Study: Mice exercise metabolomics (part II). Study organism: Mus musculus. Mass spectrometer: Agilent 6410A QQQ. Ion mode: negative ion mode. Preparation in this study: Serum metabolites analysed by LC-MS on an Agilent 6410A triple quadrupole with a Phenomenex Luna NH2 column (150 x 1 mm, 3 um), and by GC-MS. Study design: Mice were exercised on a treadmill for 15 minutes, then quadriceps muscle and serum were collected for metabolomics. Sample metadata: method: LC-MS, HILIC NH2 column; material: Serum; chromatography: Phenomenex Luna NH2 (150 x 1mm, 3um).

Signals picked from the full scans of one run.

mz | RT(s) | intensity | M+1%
207.076 | 19 | 2.4e4 | -
255.239 | 25 | 1.6e4 | 20
208.076 | 43 | 4.4e3 | -
233.051 | 44 | 4.4e3 | -
154.953 | 54 | 9.5e3 | -
233.052 | 58 | 4.3e3 | -
175.049 | 60 | 4.1e4 | -
141.022 | 61 | 4.5e3 | -
176.050 | 68 | 5.6e3 | -
233.053 | 68 | 4.3e3 | -
207.075 | 70 | 2.7e4 | -
285.106 | 70 | 7.0e3 | -
285.108 | 72 | 6.1e3 | 21
172.962 | 74 | 1.5e4 | -
208.078 | 75 | 4.1e3 | -
233.051 | 78 | 4.4e3 | -
208.075 | 83 | 4.1e3 | -
193.060 | 87 | 4.5e3 | -
208.076 | 89 | 4.0e3 | -
651.527 | 94 | 4.3e3 | 47
627.533 | 95 | 1.1e4 | 44
699.524 | 95 | 8.1e3 | 49
154.952 | 95 | 7.0e3 | -
610.544 | 95 | 6.5e3 | 44
600.515 | 95 | 6.4e3 | 42
653.538 | 95 | 6.4e3 | 42
651.522 | 95 | 5.1e3 | 39
677.539 | 95 | 4.5e3 | 51
725.538 | 95 | 4.1e3 | 50
679.553 | 95 | 4.0e3 | 49
624.560 | 96 | 2.6e4 | 40
171.143 | 96 | 5.8e3 | 14
435.286 | 96 | 4.6e3 | -
143.110 | 96 | 4.3e3 | -
59.018 | 97 | 2.0e4 | -
242.180 | 97 | 5.4e3 | -
564.539 | 98 | 1.2e4 | 42
157.128 | 98 | 1.0e4 | 10
396.351 | 98 | 8.5e3 | 30
417.326 | 98 | 8.2e3 | 30
336.331 | 99 | 1.9e4 | 25
389.294 | 99 | 6.2e3 | 26
864.578 | 101 | 2.5e5 | 54
840.577 | 101 | 7.2e4 | 51
818.589 | 101 | 4.4e4 | 45
816.576 | 101 | 3.6e4 | 48
892.605 | 101 | 2.6e4 | 53
868.589 | 101 | 2.2e4 | 43
890.589 | 101 | 1.4e4 | 55
844.600 | 101 | 1.1e4 | 47
843.579 | 101 | 1.1e4 | -
862.562 | 101 | 9.7e3 | 53
888.576 | 101 | 9.1e3 | 56
838.558 | 101 | 7.2e3 | 49
848.582 | 101 | 5.8e3 | 55
878.591 | 101 | 4.4e3 | 68
792.572 | 102 | 1.5e4 | 45
445.195 | 102 | 6.8e3 | 35
175.049 | 105 | 4.5e4 | -
554.349 | 105 | 8.0e3 | 37
626.350 | 105 | 5.2e3 | 41
556.332 | 105 | 4.7e3 | 35
193.061 | 108 | 4.0e3 | -
141.023 | 110 | 1.1e4 | -
176.989 | 111 | 5.2e3 | -
412.345 | 112 | 4.2e3 | -
791.564 | 113 | 1.2e4 | -
826.563 | 113 | 7.6e3 | -
762.518 | 113 | 6.9e3 | 47
790.561 | 117 | 2.4e4 | -
850.565 | 117 | 2.3e4 | 50
862.563 | 117 | 8.4e3 | 53
802.564 | 117 | 4.6e3 | 54
854.589 | 117 | 4.1e3 | 39
864.579 | 118 | 2.4e5 | 51
840.578 | 118 | 7.5e4 | 51
818.591 | 118 | 6.7e4 | 47
816.577 | 118 | 4.1e4 | 50
892.607 | 118 | 3.3e4 | 51
844.604 | 118 | 1.7e4 | 48
890.590 | 118 | 1.5e4 | 52
396.351 | 118 | 1.2e4 | 32
789.611 | 118 | 1.2e4 | -
804.577 | 118 | 8.5e3 | 53
281.253 | 118 | 8.1e3 | 19
888.577 | 118 | 7.5e3 | 64
848.587 | 118 | 7.2e3 | 53
838.559 | 118 | 6.8e3 | 56
878.593 | 118 | 6.1e3 | 55
764.544 | 118 | 5.8e3 | 45
827.567 | 118 | 3.9e3 | 72
792.575 | 119 | 2.4e4 | 47
699.522 | 119 | 1.3e4 | 51
679.553 | 119 | 1.0e4 | -
610.544 | 119 | 9.4e3 | 44
651.523 | 119 | 9.3e3 | 48
846.621 | 119 | 7.8e3 | 46
725.537 | 119 | 7.2e3 | 48
461.293 | 119 | 6.5e3 | 31
727.553 | 119 | 6.3e3 | 52
